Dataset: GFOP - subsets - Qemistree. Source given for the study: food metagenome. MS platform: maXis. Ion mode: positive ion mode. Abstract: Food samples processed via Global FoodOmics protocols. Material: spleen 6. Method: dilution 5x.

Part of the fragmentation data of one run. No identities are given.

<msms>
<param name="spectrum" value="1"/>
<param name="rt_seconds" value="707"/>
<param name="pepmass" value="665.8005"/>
<masses>495.2664 551.3235 607.3989 663.4691 552.3417 608.3919 496.2781 175.1375 291.2317 652.0997 583.3958 117.0906 621.4269 380.7496 651.4374</masses>
<heights>100 58 39 37 36 28 26 21 18 17 16 16 16 15 15</heights>
</msms>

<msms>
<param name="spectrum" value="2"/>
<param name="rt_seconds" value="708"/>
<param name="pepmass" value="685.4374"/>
<masses>685.4373 184.0735</masses>
<heights>100 1</heights>
</msms>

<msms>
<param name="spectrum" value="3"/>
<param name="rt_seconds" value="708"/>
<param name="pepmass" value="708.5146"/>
<masses>663.4543 607.3921 551.3300 495.2669 664.4563 608.3957 552.3356 708.5111 361.2723 496.2726 705.7992 528.4807 439.2057 705.4609 497.2745 706.1272 609.3966 665.4467 553.3392 706.4732 440.2076</masses>
<heights>100 99 94 51 47 46 28 17 15 14 11 9 9 8 7 7 7 6 6 6 5</heights>
</msms>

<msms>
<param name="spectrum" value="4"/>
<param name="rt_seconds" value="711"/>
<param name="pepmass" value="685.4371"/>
<masses>685.4371</masses>
<heights>100</heights>
</msms>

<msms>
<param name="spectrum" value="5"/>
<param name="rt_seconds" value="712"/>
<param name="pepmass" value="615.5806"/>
<masses>615.5813 612.3974</masses>
<heights>100 1</heights>
</msms>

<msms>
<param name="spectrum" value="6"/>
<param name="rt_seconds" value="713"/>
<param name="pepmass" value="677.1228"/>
<masses>677.1219 495.2658 510.3275 661.4534 467.8195</masses>
<heights>100 3 3 3 3</heights>
</msms>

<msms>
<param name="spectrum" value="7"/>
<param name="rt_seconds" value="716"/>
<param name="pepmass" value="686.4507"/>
<masses>686.4518 184.0764 670.7798 671.1111 671.4528 655.7845 683.4401 409.2705 452.2829 423.2634 684.4366 481.8074</masses>
<heights>100 5 3 3 3 2 2 2 2 1 1 1</heights>
</msms>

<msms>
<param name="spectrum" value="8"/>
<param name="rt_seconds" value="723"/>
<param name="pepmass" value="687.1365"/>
<masses>687.1360 685.4330 184.0713 409.2672 671.1088 615.4876 616.4930 467.3013 389.2584 670.7840 679.4615</masses>
<heights>100 11 4 2 2 1 1 1 1 1 1</heights>
</msms>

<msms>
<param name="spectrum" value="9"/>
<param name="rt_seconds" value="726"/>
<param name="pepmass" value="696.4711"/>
<masses>696.4709 588.5261 681.4707 681.1341 680.8114</masses>
<heights>100 8 8 5 5</heights>
</msms>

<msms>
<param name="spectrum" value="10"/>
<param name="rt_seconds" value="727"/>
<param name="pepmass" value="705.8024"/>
<masses>705.8006 690.7987 690.4684 686.7778 597.3933</masses>
<heights>100 4 4 3 3</heights>
</msms>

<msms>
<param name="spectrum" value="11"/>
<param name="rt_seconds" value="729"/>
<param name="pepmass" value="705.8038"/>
<masses>705.7993 690.4690 641.5155 690.7972 690.1194 423.2683 481.3050 417.2454 452.7865 691.1460</masses>
<heights>100 6 5 4 3 3 3 2 2 2</heights>
</msms>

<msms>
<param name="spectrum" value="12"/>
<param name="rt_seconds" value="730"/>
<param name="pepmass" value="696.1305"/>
<masses>696.1321 680.8000 681.4680</masses>
<heights>100 5 4</heights>
</msms>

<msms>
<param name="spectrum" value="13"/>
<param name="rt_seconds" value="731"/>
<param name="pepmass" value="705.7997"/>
<masses>705.7997 690.4581 641.5121 690.1391 475.2901 687.1348 640.5658 687.4420 690.7951 597.3848</masses>
<heights>100 4 4 4 3 2 2 2 2 2</heights>
</msms>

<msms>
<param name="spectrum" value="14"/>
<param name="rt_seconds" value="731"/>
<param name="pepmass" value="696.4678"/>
<masses>696.4705 681.1138</masses>
<heights>100 5</heights>
</msms>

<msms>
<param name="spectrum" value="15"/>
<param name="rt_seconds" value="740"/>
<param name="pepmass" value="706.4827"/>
<masses>706.4835 690.1240 291.2357 438.2939</masses>
<heights>100 2 2 2</heights>
</msms>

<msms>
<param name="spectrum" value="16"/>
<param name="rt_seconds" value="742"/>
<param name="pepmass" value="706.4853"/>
<masses>706.4816 273.1847 467.8054</masses>
<heights>100 2 2</heights>
</msms>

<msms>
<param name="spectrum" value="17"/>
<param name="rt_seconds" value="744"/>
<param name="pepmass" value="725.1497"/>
<masses>725.1472 709.8052 685.4402 706.1455 706.8148 706.4874</masses>
<heights>100 11 8 8 5 5</heights>
</msms>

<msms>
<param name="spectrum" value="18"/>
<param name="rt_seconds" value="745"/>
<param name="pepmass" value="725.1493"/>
<masses>725.1473 706.1497 685.4337 709.8206 706.4837 709.4806 704.4627 475.2912 686.4435</masses>
<heights>100 9 8 6 5 5 4 3 3</heights>
</msms>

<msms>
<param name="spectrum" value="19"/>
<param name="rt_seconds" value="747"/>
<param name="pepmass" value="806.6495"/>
<masses>806.6474 264.2680 667.5307</masses>
<heights>100 4 2</heights>
</msms>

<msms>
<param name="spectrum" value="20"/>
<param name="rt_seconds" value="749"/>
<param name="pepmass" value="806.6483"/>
<masses>806.6487 264.2716 667.5225 803.5494</masses>
<heights>100 1 1 1</heights>
</msms>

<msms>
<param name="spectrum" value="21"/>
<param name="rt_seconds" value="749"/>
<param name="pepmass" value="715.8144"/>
<masses>715.8145 712.4315 713.4363 713.3578 533.3323</masses>
<heights>100 21 10 8 6</heights>
</msms>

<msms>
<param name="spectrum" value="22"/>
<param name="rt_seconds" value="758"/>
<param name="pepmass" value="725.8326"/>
<masses>725.8279 686.4451 591.4955 685.4368</masses>
<heights>100 7 7 6</heights>
</msms>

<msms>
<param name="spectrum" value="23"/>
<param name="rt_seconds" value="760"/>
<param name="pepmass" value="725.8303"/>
<masses>725.8327 685.4334 686.4400 723.4565</masses>
<heights>100 8 6 3</heights>
</msms>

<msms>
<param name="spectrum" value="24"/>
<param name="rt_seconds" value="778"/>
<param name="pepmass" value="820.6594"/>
<masses>820.6645</masses>
<heights>100</heights>
</msms>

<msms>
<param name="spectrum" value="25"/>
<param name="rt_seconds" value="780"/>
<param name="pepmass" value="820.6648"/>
<masses>820.6668 754.4665</masses>
<heights>100 3</heights>
</msms>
